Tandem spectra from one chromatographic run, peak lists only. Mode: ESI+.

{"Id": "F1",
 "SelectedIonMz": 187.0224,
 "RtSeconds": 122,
 "mz": [97.9675, 114.0883, 130.1189, 141.9538, 145.0981, 147.0220, 163.1120, 169.0845, 181.9463, 187.0227],
 "RelativeIntensity": [0.082, 0.107, 0.110, 0.044, 0.191, 0.064, 0.134, 0.051, 0.130, 1.000]}

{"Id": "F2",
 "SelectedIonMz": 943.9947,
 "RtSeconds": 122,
 "mz": [595.6440, 629.9091, 782.9883, 817.9751, 847.2076, 943.9949],
 "RelativeIntensity": [0.030, 0.084, 0.090, 0.096, 0.129, 1.000]}

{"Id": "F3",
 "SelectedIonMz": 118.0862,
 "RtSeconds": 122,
 "mz": [118.0854, 118.1229],
 "RelativeIntensity": [1.000, 0.161]}

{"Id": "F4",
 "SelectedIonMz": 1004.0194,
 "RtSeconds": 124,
 "mz": [80.9462, 84.0772, 129.0502, 368.7934, 510.6624, 671.8998, 674.2656, 697.7387, 715.6870, 721.7827, 814.6536, 903.6661, 943.9933, 948.9045],
 "RelativeIntensity": [0.100, 0.073, 0.101, 0.070, 0.126, 0.096, 0.114, 0.143, 0.077, 0.087, 0.079, 0.093, 1.000, 0.101]}

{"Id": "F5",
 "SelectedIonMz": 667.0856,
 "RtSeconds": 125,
 "mz": [229.9873, 240.9861, 248.9207, 272.9392, 283.8659, 309.9489, 493.9843, 508.7552, 521.8560, 558.0237, 622.0210, 622.1077, 623.0237, 624.0480],
 "RelativeIntensity": [0.070, 0.126, 0.087, 0.113, 0.113, 0.070, 0.101, 0.083, 0.087, 0.085, 1.000, 0.069, 0.174, 0.109]}

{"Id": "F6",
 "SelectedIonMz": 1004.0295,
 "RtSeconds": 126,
 "mz": [170.0750, 375.0580, 395.9277, 561.9734, 613.8768, 641.7559, 692.6826, 724.6306, 740.7819, 943.9015, 943.9965, 944.3818, 944.9764, 985.0021],
 "RelativeIntensity": [0.108, 0.073, 0.062, 0.062, 0.062, 0.040, 0.048, 0.092, 0.068, 0.056, 1.000, 0.062, 0.152, 0.049]}

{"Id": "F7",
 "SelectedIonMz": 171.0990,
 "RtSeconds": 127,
 "mz": [116.0501, 125.1030, 129.9397, 130.0052, 131.0098, 148.0119, 149.9426, 171.0985],
 "RelativeIntensity": [0.102, 0.110, 0.046, 0.136, 0.056, 0.060, 0.065, 1.000]}

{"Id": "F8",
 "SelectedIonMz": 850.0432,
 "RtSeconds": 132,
 "mz": [228.9211, 452.9269, 476.9337, 543.9596, 586.8898, 627.8136, 629.1479, 655.9604, 782.9982, 796.0565, 808.0078, 808.9993, 809.0632, 850.0535],
 "RelativeIntensity": [0.116, 0.132, 0.126, 0.094, 0.122, 0.100, 0.104, 0.086, 0.104, 0.110, 1.000, 0.272, 0.094, 0.354]}

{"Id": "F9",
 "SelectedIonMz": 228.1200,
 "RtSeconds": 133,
 "mz": [90.9744, 113.9639, 143.0037, 145.9399, 166.0858, 167.1071, 181.9490, 186.9539, 210.1087, 228.1226],
 "RelativeIntensity": [0.148, 0.133, 0.157, 0.089, 0.170, 0.151, 0.126, 0.529, 0.137, 1.000]}

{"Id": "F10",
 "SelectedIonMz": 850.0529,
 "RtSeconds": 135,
 "mz": [299.9234, 332.9799, 431.9444, 470.9161, 477.0112, 655.9774, 696.8870, 714.8290, 735.6922, 806.9800, 807.7135, 808.0029, 809.0145, 850.0547],
 "RelativeIntensity": [0.179, 0.242, 0.119, 0.189, 0.209, 0.169, 0.192, 0.265, 0.301, 0.176, 0.129, 1.000, 0.215, 0.414]}

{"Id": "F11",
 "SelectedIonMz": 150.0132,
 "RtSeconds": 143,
 "mz": [90.8997, 104.0083, 119.0819, 121.0858, 130.9618, 150.0096],
 "RelativeIntensity": [0.431, 0.454, 0.338, 0.519, 0.167, 1.000]}

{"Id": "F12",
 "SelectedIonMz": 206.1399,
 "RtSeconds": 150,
 "mz": [76.0731, 77.0824, 138.9601, 159.0093, 170.1215, 188.1322],
 "RelativeIntensity": [0.622, 0.554, 0.602, 0.392, 0.493, 1.000]}

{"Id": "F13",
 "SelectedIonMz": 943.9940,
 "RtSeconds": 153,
 "mz": [229.1110, 266.7885, 303.2217, 494.2124, 559.9572, 573.0916, 594.6928, 622.0257, 664.9235, 727.8361, 802.8110, 825.4561, 849.9091, 943.9946],
 "RelativeIntensity": [0.126, 0.105, 0.114, 0.091, 0.105, 0.117, 0.119, 0.091, 0.119, 0.100, 0.095, 0.133, 0.122, 1.000]}

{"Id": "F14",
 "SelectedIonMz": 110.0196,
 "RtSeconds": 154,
 "mz": [86.9997, 91.1105, 99.0148, 110.0206],
 "RelativeIntensity": [0.521, 0.053, 0.382, 1.000]}

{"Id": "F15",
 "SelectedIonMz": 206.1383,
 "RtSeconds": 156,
 "mz": [102.0543, 103.0761, 146.9967, 163.9395, 188.1279, 189.1277, 206.1404],
 "RelativeIntensity": [0.197, 0.167, 0.127, 0.148, 0.127, 0.167, 1.000]}

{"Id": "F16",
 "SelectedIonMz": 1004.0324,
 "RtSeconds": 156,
 "mz": [490.7984, 571.0590, 688.5976, 732.9125, 779.6989, 808.7712, 943.9996, 944.8781, 944.9681, 945.0150, 986.0445],
 "RelativeIntensity": [0.073, 0.144, 0.054, 0.118, 0.066, 0.140, 1.000, 0.177, 0.097, 0.392, 0.085]}

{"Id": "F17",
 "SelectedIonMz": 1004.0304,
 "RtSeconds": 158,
 "mz": [293.2166, 411.1319, 482.8831, 602.8011, 604.2966, 627.7647, 808.7090, 883.0167, 943.8447, 943.9820, 944.0399, 944.9773, 945.0205, 946.9459],
 "RelativeIntensity": [0.392, 0.172, 0.426, 0.129, 0.141, 0.147, 0.135, 0.226, 0.160, 1.000, 0.564, 0.298, 0.270, 0.144]}

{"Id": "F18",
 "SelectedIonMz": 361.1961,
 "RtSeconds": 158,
 "mz": [151.0657, 163.0752, 165.0885, 209.0505, 225.8544, 247.1123, 267.1324, 283.1543, 285.1400, 299.1569, 316.9358, 329.1610],
 "RelativeIntensity": [0.145, 0.303, 0.142, 0.135, 0.038, 0.097, 1.000, 0.446, 0.123, 0.355, 0.147, 0.118]}

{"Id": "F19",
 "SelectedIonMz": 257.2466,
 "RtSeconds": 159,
 "mz": [130.0608, 151.0582, 152.0959, 163.0661, 165.0896, 172.0422, 185.1520, 188.1258, 195.0999, 225.1041, 233.0385, 239.1269, 257.2466],
 "RelativeIntensity": [0.322, 0.411, 0.270, 0.052, 0.289, 0.219, 0.559, 0.370, 0.215, 0.281, 0.256, 0.207, 1.000]}

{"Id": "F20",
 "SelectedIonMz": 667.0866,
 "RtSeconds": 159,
 "mz": [210.9209, 265.9439, 267.9383, 289.9380, 323.2392, 437.7349, 446.0678, 540.0001, 540.0309, 558.0016, 581.9689, 620.0942, 622.0228, 623.0293],
 "RelativeIntensity": [0.132, 0.088, 0.084, 0.083, 0.118, 0.085, 0.089, 0.078, 0.130, 0.082, 0.080, 0.093, 1.000, 0.130]}

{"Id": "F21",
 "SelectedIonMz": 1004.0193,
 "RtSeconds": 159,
 "mz": [455.2033, 506.9325, 632.7789, 679.9881, 702.9141, 870.7715, 875.5581, 894.5796, 943.9951, 944.2651, 945.0175, 946.0568, 977.8604, 1001.8976],
 "RelativeIntensity": [0.186, 0.308, 0.211, 0.329, 0.325, 0.333, 0.359, 0.346, 1.000, 0.430, 0.274, 0.190, 0.240, 0.519]}

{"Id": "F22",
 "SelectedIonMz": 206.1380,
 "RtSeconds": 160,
 "mz": [84.9581, 113.9679, 124.0742, 143.1024, 151.0805, 160.0765, 162.0926, 163.9374, 165.9290, 169.1275, 173.0397, 188.1276, 189.9594, 206.1368],
 "RelativeIntensity": [0.076, 0.084, 0.119, 0.061, 0.133, 0.058, 0.110, 0.073, 0.059, 0.079, 0.146, 0.103, 0.110, 1.000]}

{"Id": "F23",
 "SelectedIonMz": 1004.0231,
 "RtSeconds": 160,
 "mz": [234.0076, 435.1674, 545.8179, 603.7157, 676.4027, 685.0430, 747.0364, 761.6873, 943.9905, 944.9583, 945.0162, 945.9976, 947.0203, 984.0209],
 "RelativeIntensity": [0.154, 0.097, 0.106, 0.179, 0.045, 0.145, 0.118, 0.091, 1.000, 0.143, 0.290, 0.140, 0.124, 0.124]}

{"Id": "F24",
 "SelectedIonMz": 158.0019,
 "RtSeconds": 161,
 "mz": [100.9556, 106.9896, 116.9743, 125.0001, 128.9548, 129.9720, 133.0173, 134.9835, 136.0336, 141.0564, 141.0862, 141.9569, 148.0159, 158.0009],
 "RelativeIntensity": [0.072, 1.000, 0.284, 0.331, 0.228, 0.170, 0.168, 0.135, 0.207, 0.120, 0.178, 0.155, 0.149, 0.387]}

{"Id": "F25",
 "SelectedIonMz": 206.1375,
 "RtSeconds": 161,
 "mz": [76.0773, 184.9707, 188.1310, 189.1302, 206.1408],
 "RelativeIntensity": [0.179, 0.145, 0.154, 0.103, 1.000]}

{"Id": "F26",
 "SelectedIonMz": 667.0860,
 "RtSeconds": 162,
 "mz": [287.9475, 333.9636, 342.2517, 350.9787, 408.1723, 427.9675, 456.9980, 504.7678, 535.5435, 622.0220, 622.0936, 623.0266, 624.9954, 628.6710],
 "RelativeIntensity": [0.123, 0.134, 0.116, 0.129, 0.131, 0.136, 0.108, 0.116, 0.111, 1.000, 0.161, 0.150, 0.116, 0.123]}

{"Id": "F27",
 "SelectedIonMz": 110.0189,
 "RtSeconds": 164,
 "mz": [82.9965, 88.0193, 99.0095, 110.0179],
 "RelativeIntensity": [1.000, 0.612, 0.768, 0.736]}

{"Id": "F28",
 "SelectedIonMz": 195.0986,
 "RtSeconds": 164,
 "mz": [151.1119, 165.0871, 172.0428],
 "RelativeIntensity": [0.130, 1.000, 0.135]}

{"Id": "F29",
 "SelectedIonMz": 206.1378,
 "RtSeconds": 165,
 "mz": [102.0536, 109.0628, 114.0652, 163.9160, 164.0942, 164.9259, 167.0952, 170.1136, 185.0203, 188.0253, 196.9395, 206.1345],
 "RelativeIntensity": [0.277, 0.167, 0.163, 0.114, 0.165, 0.185, 0.027, 0.192, 0.107, 0.176, 0.138, 1.000]}

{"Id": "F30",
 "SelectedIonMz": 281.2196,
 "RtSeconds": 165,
 "mz": [99.0789, 128.0648, 223.1645, 235.1420, 247.2415, 263.2351, 279.1310, 281.2165],
 "RelativeIntensity": [0.172, 0.191, 0.028, 0.166, 0.170, 0.136, 0.120, 1.000]}

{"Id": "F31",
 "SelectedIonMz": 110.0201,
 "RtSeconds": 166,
 "mz": [87.0045, 89.5086, 89.6968, 97.5146, 98.5137, 99.0112, 110.0183],
 "RelativeIntensity": [0.541, 0.528, 0.082, 0.254, 1.000, 0.266, 0.670]}

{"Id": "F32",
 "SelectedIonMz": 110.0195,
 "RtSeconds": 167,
 "mz": [87.0029, 88.0044, 96.0071, 98.8716, 99.8652, 110.0185],
 "RelativeIntensity": [1.000, 0.646, 0.192, 0.163, 0.270, 0.652]}

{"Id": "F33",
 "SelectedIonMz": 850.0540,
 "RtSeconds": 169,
 "mz": [317.9455, 369.8976, 398.7727, 413.3101, 451.9637, 465.1351, 474.7992, 675.9636, 677.0075, 720.6929, 805.0414, 808.0029, 809.0302, 850.0419],
 "RelativeIntensity": [0.191, 0.165, 0.186, 0.189, 0.184, 0.123, 0.131, 0.143, 0.140, 0.189, 0.165, 1.000, 0.261, 0.182]}

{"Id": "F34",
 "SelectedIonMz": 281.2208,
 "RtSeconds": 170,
 "mz": [137.1316, 177.1764, 208.1392, 252.0810, 263.2338, 279.0890, 281.2185],
 "RelativeIntensity": [0.389, 0.105, 0.296, 0.292, 0.348, 0.332, 1.000]}

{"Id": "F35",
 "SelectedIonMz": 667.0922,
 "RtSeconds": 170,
 "mz": [212.1115, 309.9535, 352.9428, 386.1233, 411.9869, 455.9904, 456.8727, 489.9817, 540.0049, 558.0132, 594.0083, 622.0372, 622.1194, 623.0345],
 "RelativeIntensity": [0.146, 0.258, 0.140, 0.190, 0.133, 0.127, 0.127, 0.146, 0.251, 0.167, 0.131, 1.000, 0.129, 0.381]}

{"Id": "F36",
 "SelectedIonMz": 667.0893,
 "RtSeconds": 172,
 "mz": [303.0851, 342.9274, 362.8594, 368.9611, 393.9706, 415.9772, 446.9554, 478.0119, 540.0051, 567.7538, 622.0270, 623.0422, 631.1829, 649.0480],
 "RelativeIntensity": [0.122, 0.133, 0.108, 0.130, 0.191, 0.159, 0.118, 0.120, 0.364, 0.112, 1.000, 0.197, 0.122, 0.130]}

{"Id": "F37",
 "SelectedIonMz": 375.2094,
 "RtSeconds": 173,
 "mz": [163.0720, 164.0761, 165.0867, 177.0889, 195.0955, 207.0993, 239.1229, 267.1303, 283.1564, 285.1431, 311.1566, 343.1858, 344.1815, 361.1942],
 "RelativeIntensity": [1.000, 0.377, 0.555, 0.912, 0.288, 0.497, 0.206, 0.679, 0.276, 0.289, 0.244, 0.448, 0.175, 0.207]}

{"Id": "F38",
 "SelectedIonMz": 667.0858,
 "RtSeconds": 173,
 "mz": [246.9222, 249.9000, 290.9304, 341.0438, 347.1122, 363.9166, 440.2600, 509.9532, 539.9968, 552.0693, 593.0889, 622.0295, 623.0214, 624.0513],
 "RelativeIntensity": [0.112, 0.103, 0.067, 0.110, 0.072, 0.065, 0.074, 0.081, 0.194, 0.088, 0.070, 1.000, 0.127, 0.073]}

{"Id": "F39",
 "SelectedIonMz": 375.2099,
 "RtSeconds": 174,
 "mz": [163.0723, 165.0860, 177.0873, 195.0985, 207.0973, 238.1049, 239.1251, 267.1305, 283.1520, 285.1429, 311.1524, 314.1555, 343.1838, 361.1936],
 "RelativeIntensity": [0.547, 0.240, 0.245, 0.365, 0.330, 0.170, 0.193, 1.000, 0.267, 0.190, 0.202, 0.397, 0.769, 0.338]}

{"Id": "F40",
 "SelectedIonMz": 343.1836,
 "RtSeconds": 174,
 "mz": [163.0714, 165.0872, 167.0177, 177.0902, 192.1058, 207.1003, 239.1247, 267.1309, 268.1306, 282.1258, 283.1453, 285.1397, 295.2010, 325.1255],
 "RelativeIntensity": [1.000, 0.574, 0.275, 0.598, 0.212, 0.310, 0.570, 0.971, 0.218, 0.224, 0.950, 0.411, 0.241, 0.243]}

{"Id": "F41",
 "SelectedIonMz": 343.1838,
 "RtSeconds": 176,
 "mz": [163.0688, 165.0899, 177.0872, 195.0973, 207.0967, 239.1174, 242.9657, 254.8827, 267.1254, 268.1469, 283.1537, 314.1579, 325.1217, 343.1871],
 "RelativeIntensity": [0.564, 0.250, 0.667, 0.331, 0.375, 0.300, 0.190, 0.217, 1.000, 0.183, 0.433, 0.304, 0.200, 0.281]}

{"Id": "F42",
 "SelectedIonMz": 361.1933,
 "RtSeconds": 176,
 "mz": [169.0811, 183.0971, 184.0988, 190.1217, 195.0990, 207.1007, 209.0894, 223.1028, 267.1295, 284.1580, 285.1364, 312.1455, 343.1886, 344.1865],
 "RelativeIntensity": [0.159, 0.201, 0.172, 0.228, 0.196, 0.174, 0.177, 0.206, 1.000, 0.221, 0.177, 0.235, 0.140, 0.164]}

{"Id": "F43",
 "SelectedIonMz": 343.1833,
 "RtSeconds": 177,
 "mz": [163.0723, 165.0867, 177.0884, 195.1007, 207.0953, 221.2284, 238.1009, 239.1218, 267.1337, 268.1374, 271.1473, 283.1466, 285.1487, 343.1815],
 "RelativeIntensity": [1.000, 0.371, 0.351, 0.291, 0.194, 0.087, 0.085, 0.249, 0.765, 0.094, 0.117, 0.313, 0.114, 0.249]}

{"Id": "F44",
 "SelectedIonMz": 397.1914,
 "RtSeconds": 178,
 "mz": [187.1690, 229.1421, 263.1126, 273.9553, 277.1312, 293.1245, 333.0166, 338.8766, 344.9631, 345.0876, 347.1910, 365.1563, 392.2556, 397.1896],
 "RelativeIntensity": [0.083, 0.104, 0.112, 0.179, 0.122, 0.106, 0.096, 0.061, 0.098, 0.179, 0.086, 0.163, 0.159, 1.000]}

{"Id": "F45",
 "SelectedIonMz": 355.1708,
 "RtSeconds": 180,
 "mz": [217.0861, 230.0187, 238.9245, 249.1805, 250.1108, 285.1044, 293.1288, 293.1638, 294.1287, 313.2122, 325.0703, 325.1637, 331.0316, 355.1664],
 "RelativeIntensity": [0.096, 0.122, 0.209, 0.131, 0.142, 0.159, 1.000, 0.207, 0.253, 0.107, 0.144, 0.115, 0.118, 0.719]}

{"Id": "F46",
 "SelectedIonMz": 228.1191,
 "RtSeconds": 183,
 "mz": [97.9923, 109.0643, 146.1129, 151.0702, 155.1091, 163.9438, 181.9480, 209.1512, 228.1184],
 "RelativeIntensity": [0.148, 0.210, 0.072, 0.042, 0.163, 0.185, 0.126, 0.040, 1.000]}

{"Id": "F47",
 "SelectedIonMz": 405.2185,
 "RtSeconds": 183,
 "mz": [163.0726, 164.0739, 177.0883, 207.0975, 208.1014, 239.1268, 269.0562, 282.1381, 283.1531, 284.1648, 304.0226, 314.1522, 315.1751, 391.1985],
 "RelativeIntensity": [0.366, 0.227, 0.182, 1.000, 0.203, 0.860, 0.203, 0.201, 0.589, 0.218, 0.201, 0.201, 0.544, 0.192]}

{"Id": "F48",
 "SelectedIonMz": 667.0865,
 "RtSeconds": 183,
 "mz": [228.1133, 295.0630, 319.1435, 353.0151, 393.9708, 429.0561, 465.0359, 475.9968, 540.0079, 544.0234, 557.9650, 590.7719, 622.0240, 623.0270],
 "RelativeIntensity": [0.246, 0.077, 0.093, 0.085, 0.066, 0.068, 0.100, 0.163, 0.126, 0.072, 0.085, 0.068, 1.000, 0.221]}

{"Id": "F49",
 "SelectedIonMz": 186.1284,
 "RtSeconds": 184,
 "mz": [75.0266, 114.9638, 116.9726, 141.1217, 145.1037, 145.9322, 162.9998, 163.1155],
 "RelativeIntensity": [0.217, 0.114, 0.175, 0.143, 0.153, 0.222, 0.212, 1.000]}

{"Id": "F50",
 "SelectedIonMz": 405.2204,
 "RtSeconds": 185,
 "mz": [163.0740, 165.0893, 177.0880, 179.0985, 188.0211, 207.1007, 239.1210, 243.9976, 267.1293, 269.0909, 284.1535, 315.1752, 341.1944, 343.1731],
 "RelativeIntensity": [0.526, 0.306, 0.371, 0.300, 0.221, 0.800, 1.000, 0.250, 0.471, 0.318, 0.262, 0.271, 0.256, 0.341]}

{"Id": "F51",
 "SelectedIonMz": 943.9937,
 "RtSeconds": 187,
 "mz": [208.0918, 237.0316, 390.0047, 402.1050, 436.2960, 476.8347, 489.9777, 499.5076, 501.2966, 551.8422, 585.7213, 609.8783, 892.1938, 943.9815],
 "RelativeIntensity": [0.203, 0.125, 0.191, 0.186, 0.151, 0.200, 0.119, 0.154, 0.154, 0.128, 0.217, 0.200, 0.255, 1.000]}

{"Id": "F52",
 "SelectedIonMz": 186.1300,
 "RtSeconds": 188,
 "mz": [114.9717, 128.0974, 142.0842, 143.9575, 145.0823, 145.1013, 146.1115, 163.1186, 164.1062],
 "RelativeIntensity": [0.373, 0.407, 0.440, 0.462, 0.615, 0.516, 0.434, 0.577, 1.000]}

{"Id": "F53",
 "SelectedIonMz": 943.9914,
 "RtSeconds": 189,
 "mz": [334.8311, 404.8742, 438.6671, 454.0150, 465.9930, 471.1796, 613.6138, 658.8169, 667.8137, 715.0915, 759.0311, 837.8259, 904.2535, 943.9792],
 "RelativeIntensity": [0.114, 0.110, 0.106, 0.193, 0.126, 0.167, 0.203, 0.110, 0.118, 0.138, 0.116, 0.148, 0.120, 1.000]}

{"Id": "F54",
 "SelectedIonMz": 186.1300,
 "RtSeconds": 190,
 "mz": [123.1158, 130.0815, 145.0049, 145.1041, 158.1133, 163.1121, 164.1187, 164.1517, 168.0897, 186.1283],
 "RelativeIntensity": [0.111, 0.181, 0.086, 0.230, 0.099, 0.412, 0.206, 0.179, 0.179, 1.000]}

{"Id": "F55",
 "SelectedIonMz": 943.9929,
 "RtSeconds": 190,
 "mz": [155.0831, 185.0374, 331.0733, 464.7090, 507.7925, 547.9448, 562.9681, 619.8206, 673.8835, 749.0488, 818.6215, 885.5944, 942.4698, 943.9901],
 "RelativeIntensity": [0.189, 0.114, 0.178, 0.105, 0.125, 0.173, 0.107, 0.237, 0.116, 0.101, 0.092, 0.099, 0.316, 1.000]}

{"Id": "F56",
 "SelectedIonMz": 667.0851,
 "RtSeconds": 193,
 "mz": [228.1154, 258.9055, 316.9636, 415.9728, 418.1790, 435.7245, 531.3557, 539.9961, 592.1489, 606.9858, 622.0259, 623.0241, 623.0598, 637.8882],
 "RelativeIntensity": [0.124, 0.213, 0.192, 0.147, 0.137, 0.122, 0.143, 0.118, 0.122, 0.164, 1.000, 0.215, 0.131, 0.128]}

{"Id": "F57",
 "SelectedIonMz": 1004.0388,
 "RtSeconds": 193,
 "mz": [228.1206, 365.8431, 426.1811, 428.8108, 587.2878, 617.7760, 703.8143, 718.2902, 750.8011, 889.8660, 943.9899, 944.9567, 945.0016, 945.9991],
 "RelativeIntensity": [0.133, 0.118, 0.084, 0.159, 0.076, 0.118, 0.076, 0.098, 0.079, 0.081, 1.000, 0.118, 0.348, 0.079]}

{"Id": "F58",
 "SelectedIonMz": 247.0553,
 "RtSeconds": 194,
 "mz": [109.0639, 120.0790, 131.0579, 148.0768, 163.0958, 167.0145, 204.0553, 205.1258, 220.0039, 227.0718, 229.1456, 241.0993, 245.0611, 247.0538],
 "RelativeIntensity": [0.253, 0.236, 0.222, 0.239, 0.295, 1.000, 0.197, 0.205, 0.289, 0.360, 0.301, 0.517, 0.820, 0.910]}

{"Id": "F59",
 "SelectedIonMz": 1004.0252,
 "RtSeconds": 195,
 "mz": [294.3685, 462.7889, 571.0610, 628.9477, 665.7704, 760.2764, 810.9487, 825.1948, 873.6218, 906.1987, 911.8899, 943.9209, 943.9992, 945.0043],
 "RelativeIntensity": [0.170, 0.061, 0.059, 0.116, 0.068, 0.113, 0.175, 0.167, 0.123, 0.141, 0.137, 0.116, 1.000, 0.309]}

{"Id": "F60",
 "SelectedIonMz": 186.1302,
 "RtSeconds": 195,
 "mz": [83.0244, 83.0465, 96.9587, 99.0580, 123.9284, 127.0934, 127.1145, 145.1033, 163.1153, 163.9367, 181.1260, 181.9467, 186.1306],
 "RelativeIntensity": [0.366, 0.208, 0.167, 0.211, 0.059, 0.721, 0.182, 0.504, 0.446, 0.390, 0.264, 0.150, 1.000]}

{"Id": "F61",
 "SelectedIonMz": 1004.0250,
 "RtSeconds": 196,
 "mz": [208.0780, 302.9324, 510.0220, 549.1865, 564.7133, 664.8772, 680.3380, 711.8688, 750.7702, 807.9963, 924.1503, 943.9918, 945.0067, 945.2129],
 "RelativeIntensity": [0.220, 0.148, 0.258, 0.220, 0.148, 0.163, 0.178, 0.172, 0.223, 0.166, 0.190, 1.000, 0.448, 0.187]}

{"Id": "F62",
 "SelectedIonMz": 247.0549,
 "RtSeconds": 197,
 "mz": [103.0520, 120.0792, 131.0582, 136.0747, 166.0312, 167.0116, 167.0390, 179.0616, 185.0497, 191.0938, 229.0535, 231.1654, 245.0485, 247.0533],
 "RelativeIntensity": [0.085, 0.168, 0.120, 0.087, 0.105, 0.119, 0.088, 0.119, 0.147, 0.158, 0.134, 0.083, 0.088, 1.000]}

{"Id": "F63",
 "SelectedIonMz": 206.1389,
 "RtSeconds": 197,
 "mz": [103.0757, 188.8495, 206.1362],
 "RelativeIntensity": [0.163, 0.041, 1.000]}

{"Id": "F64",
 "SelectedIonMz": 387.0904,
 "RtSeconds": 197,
 "mz": [138.0152, 139.0189, 187.0396, 193.1013, 197.1493, 212.0320, 245.1040, 288.0970, 305.1261, 329.1983, 330.1921, 337.1588, 347.1445, 370.2414],
 "RelativeIntensity": [0.741, 0.504, 0.585, 0.556, 0.600, 0.533, 0.541, 0.689, 0.874, 0.504, 0.474, 0.800, 1.000, 0.526]}

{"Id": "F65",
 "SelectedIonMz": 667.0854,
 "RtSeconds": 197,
 "mz": [228.1214, 229.9139, 428.0032, 476.0234, 479.0181, 517.7300, 558.2333, 586.4062, 605.1912, 622.0264, 623.0331, 623.0596, 656.8233, 662.7195],
 "RelativeIntensity": [0.155, 0.126, 0.135, 0.174, 0.192, 0.148, 0.161, 0.187, 0.187, 1.000, 0.196, 0.277, 0.190, 0.135]}

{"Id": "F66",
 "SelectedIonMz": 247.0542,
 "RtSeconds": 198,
 "mz": [115.0692, 120.0815, 131.0547, 167.0151, 184.0456, 186.1150, 187.0222, 187.0743, 189.0077, 206.0845, 207.1477, 227.0559, 245.0568],
 "RelativeIntensity": [0.073, 0.239, 0.250, 1.000, 0.196, 0.279, 0.433, 0.154, 0.168, 0.192, 0.047, 0.182, 1.000]}

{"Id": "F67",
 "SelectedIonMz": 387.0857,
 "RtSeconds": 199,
 "mz": [107.0491, 163.0738, 166.0384, 167.0293, 194.1075, 207.0962, 212.0296, 239.1335, 243.0226, 284.0809, 305.1277, 327.2128, 368.9390, 387.0819],
 "RelativeIntensity": [0.166, 0.314, 0.122, 0.174, 0.142, 0.138, 0.136, 0.239, 0.124, 0.132, 0.182, 0.166, 0.160, 1.000]}

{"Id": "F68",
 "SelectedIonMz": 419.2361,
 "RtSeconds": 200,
 "mz": [163.0706, 164.0686, 177.0894, 207.0969, 209.1070, 218.0780, 239.1235, 283.1568, 311.1554, 316.1839, 326.1551, 341.1725, 358.1792, 359.1842],
 "RelativeIntensity": [1.000, 0.202, 0.524, 0.536, 0.202, 0.195, 0.926, 0.207, 0.234, 0.177, 0.364, 0.193, 0.476, 0.308]}

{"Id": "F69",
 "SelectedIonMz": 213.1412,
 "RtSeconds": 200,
 "mz": [127.0315, 168.1440, 172.9593, 179.0956, 197.1083, 198.0260, 206.9769, 213.1422],
 "RelativeIntensity": [0.397, 0.152, 0.229, 0.162, 0.127, 0.122, 0.104, 1.000]}

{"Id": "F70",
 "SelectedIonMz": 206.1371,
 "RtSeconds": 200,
 "mz": [102.0526, 126.8683, 141.9294, 188.1269, 206.1371],
 "RelativeIntensity": [0.274, 0.114, 0.053, 0.109, 1.000]}

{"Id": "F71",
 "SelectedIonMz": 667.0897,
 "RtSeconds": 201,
 "mz": [246.9418, 285.9570, 288.9313, 324.8070, 356.1680, 396.9589, 458.2400, 462.9504, 475.9855, 539.9992, 571.1768, 621.9442, 622.0290, 623.0254],
 "RelativeIntensity": [0.269, 0.187, 0.251, 0.272, 0.233, 0.283, 0.258, 0.170, 0.279, 0.226, 0.290, 0.311, 1.000, 0.477]}

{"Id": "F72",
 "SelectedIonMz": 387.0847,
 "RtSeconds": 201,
 "mz": [97.1000, 139.0192, 140.0215, 155.0226, 163.0739, 164.0751, 167.0174, 193.1015, 267.1528, 286.0983, 314.0252, 318.1559, 356.9706, 387.0842],
 "RelativeIntensity": [0.117, 0.192, 0.130, 0.146, 0.105, 0.087, 0.158, 0.100, 0.085, 0.085, 0.098, 0.084, 0.084, 1.000]}

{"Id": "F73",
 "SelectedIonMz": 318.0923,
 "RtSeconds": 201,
 "mz": [167.0148, 168.0144, 184.0403, 187.0073, 216.0467, 216.9748, 221.0632, 225.1455, 241.1352, 244.0663, 246.0565, 247.1298, 254.1012, 258.0596],
 "RelativeIntensity": [0.245, 0.289, 0.189, 0.326, 1.000, 0.102, 0.193, 0.317, 0.177, 0.283, 0.516, 0.286, 0.245, 0.286]}

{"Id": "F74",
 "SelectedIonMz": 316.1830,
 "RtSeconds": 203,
 "mz": [92.0489, 156.0718, 163.0740, 163.1343, 168.9431, 177.0847, 207.1012, 209.1204, 223.1051, 239.1233, 240.1259, 274.0228, 275.0632, 283.1482],
 "RelativeIntensity": [0.093, 0.070, 1.000, 0.073, 0.066, 0.108, 0.162, 0.070, 0.061, 0.489, 0.124, 0.069, 0.067, 0.117]}

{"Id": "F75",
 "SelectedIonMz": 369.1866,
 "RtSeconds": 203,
 "mz": [206.0316, 293.8949, 295.1925, 321.8809, 325.1101, 353.1275, 369.1822],
 "RelativeIntensity": [0.052, 0.339, 0.283, 0.354, 0.072, 0.279, 1.000]}

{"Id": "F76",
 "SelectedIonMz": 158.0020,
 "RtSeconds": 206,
 "mz": [106.9911, 114.0129, 116.9793, 125.0022, 158.0016],
 "RelativeIntensity": [0.237, 0.118, 0.414, 0.140, 1.000]}

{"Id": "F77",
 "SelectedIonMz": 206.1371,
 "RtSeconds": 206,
 "mz": [95.0459, 117.9552, 144.9908, 177.0894, 188.1262, 206.1381],
 "RelativeIntensity": [0.066, 0.165, 0.128, 0.256, 0.423, 1.000]}

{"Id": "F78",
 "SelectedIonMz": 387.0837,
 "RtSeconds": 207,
 "mz": [107.0503, 123.0236, 139.0202, 155.0123, 166.0292, 167.0123, 168.0217, 178.0776, 183.0048, 193.1020, 196.0419, 202.0291, 385.3037, 387.0821],
 "RelativeIntensity": [0.054, 0.029, 0.111, 0.029, 0.087, 0.054, 0.060, 0.058, 0.050, 0.178, 0.069, 0.045, 0.049, 1.000]}

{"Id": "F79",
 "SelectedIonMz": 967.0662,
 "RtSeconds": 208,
 "mz": [175.9849, 229.9248, 259.0570, 297.9586, 319.9335, 321.9309, 431.9518, 534.7485, 578.9690, 584.9382, 677.9733, 922.0013, 922.4634, 923.0046],
 "RelativeIntensity": [0.058, 0.054, 0.094, 0.078, 0.069, 0.051, 0.064, 0.048, 0.060, 0.058, 0.107, 1.000, 0.063, 0.209]}

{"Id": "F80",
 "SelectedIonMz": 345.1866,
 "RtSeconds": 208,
 "mz": [158.9986, 163.0715, 164.0775, 177.0890, 193.0810, 207.0981, 235.9665, 239.1295, 267.0789, 270.1369, 283.1521, 298.0849, 304.0653, 343.2847],
 "RelativeIntensity": [0.145, 0.401, 0.154, 1.000, 0.139, 0.799, 0.134, 0.260, 0.165, 0.183, 0.445, 0.189, 0.137, 0.165]}

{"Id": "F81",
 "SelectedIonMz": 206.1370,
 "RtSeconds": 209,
 "mz": [139.1362, 177.0854, 188.1280, 206.1385],
 "RelativeIntensity": [0.386, 0.211, 0.199, 1.000]}

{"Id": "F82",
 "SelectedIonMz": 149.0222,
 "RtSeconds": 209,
 "mz": [104.0043, 130.0153, 131.9996, 149.0233],
 "RelativeIntensity": [0.104, 0.133, 0.340, 1.000]}

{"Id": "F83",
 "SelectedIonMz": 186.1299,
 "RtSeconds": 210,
 "mz": [75.0241, 97.1018, 129.9770, 143.9593, 145.1063, 146.1102, 150.9399, 158.1143, 161.9869, 163.1174, 167.0175, 181.1288, 181.9519, 186.1301],
 "RelativeIntensity": [0.175, 0.252, 0.194, 0.164, 0.355, 0.175, 0.161, 0.180, 0.152, 0.757, 0.166, 0.150, 0.206, 1.000]}

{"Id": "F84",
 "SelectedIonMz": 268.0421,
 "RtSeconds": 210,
 "mz": [173.1324, 177.0803, 207.0769, 224.0365, 232.1737, 251.1943, 266.1216, 268.0399],
 "RelativeIntensity": [0.057, 0.065, 0.051, 0.052, 0.090, 0.039, 0.058, 1.000]}

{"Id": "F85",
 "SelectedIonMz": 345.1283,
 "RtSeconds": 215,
 "mz": [100.0758, 163.0835, 169.9408, 177.0689, 177.0859, 207.0965, 269.1423, 285.1070, 286.0912, 287.0989, 288.0865, 315.1725, 316.1289, 345.1266],
 "RelativeIntensity": [0.439, 0.043, 0.044, 0.057, 0.105, 0.103, 0.089, 0.067, 0.105, 0.064, 0.059, 0.058, 0.043, 1.000]}

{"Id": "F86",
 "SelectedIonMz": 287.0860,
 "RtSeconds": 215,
 "mz": [120.0783, 162.0876, 167.0169, 168.0229, 180.0919, 184.0392, 184.0591, 190.0911, 203.9539, 226.0513, 244.0633, 246.0560, 247.0596, 262.0883],
 "RelativeIntensity": [0.110, 0.087, 0.563, 0.159, 0.107, 0.200, 0.098, 0.119, 0.125, 0.263, 0.264, 1.000, 0.148, 0.107]}

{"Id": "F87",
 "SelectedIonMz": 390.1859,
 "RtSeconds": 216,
 "mz": [100.0785, 123.0034, 129.0513, 177.0865, 204.0484, 246.0522, 283.1516, 286.0848, 301.1554, 306.9878, 329.1881, 345.1249, 346.1321, 365.0042],
 "RelativeIntensity": [0.078, 0.084, 0.052, 0.060, 0.077, 0.069, 0.071, 0.190, 0.056, 0.072, 0.062, 1.000, 0.121, 0.059]}

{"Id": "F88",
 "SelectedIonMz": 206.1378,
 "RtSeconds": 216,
 "mz": [102.0616, 152.1069, 171.0341, 206.1359],
 "RelativeIntensity": [0.276, 0.281, 0.219, 1.000]}

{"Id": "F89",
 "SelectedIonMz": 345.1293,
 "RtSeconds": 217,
 "mz": [100.0728, 163.0700, 167.0250, 193.0861, 207.1009, 216.1104, 239.1286, 253.1357, 269.1362, 285.1655, 286.0908, 302.8904, 306.0576, 315.0470],
 "RelativeIntensity": [1.000, 0.306, 0.258, 0.330, 0.512, 0.361, 0.619, 0.295, 0.368, 0.282, 0.436, 0.333, 0.285, 0.333]}

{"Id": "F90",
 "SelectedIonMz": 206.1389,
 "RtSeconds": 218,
 "mz": [188.1257, 206.1393],
 "RelativeIntensity": [0.223, 1.000]}

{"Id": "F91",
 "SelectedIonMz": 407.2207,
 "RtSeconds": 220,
 "mz": [163.0716, 177.0890, 207.0977, 209.1093, 253.1414, 256.0574, 283.1522, 284.1499, 310.8888, 315.1761, 329.1913, 335.7851, 345.1916, 363.2184],
 "RelativeIntensity": [0.745, 0.830, 0.708, 0.233, 1.000, 0.208, 0.406, 0.296, 0.264, 0.447, 0.374, 0.220, 0.695, 0.214]}

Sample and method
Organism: Homo sapiens
Mass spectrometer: maXis
Material: saliva
Dentition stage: Mixed
Extract: methanol-water (4:1)
Clinical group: healthy, caries free
Method: C18 reverse phase, ESI positive, maXis
Title: Children Saliva
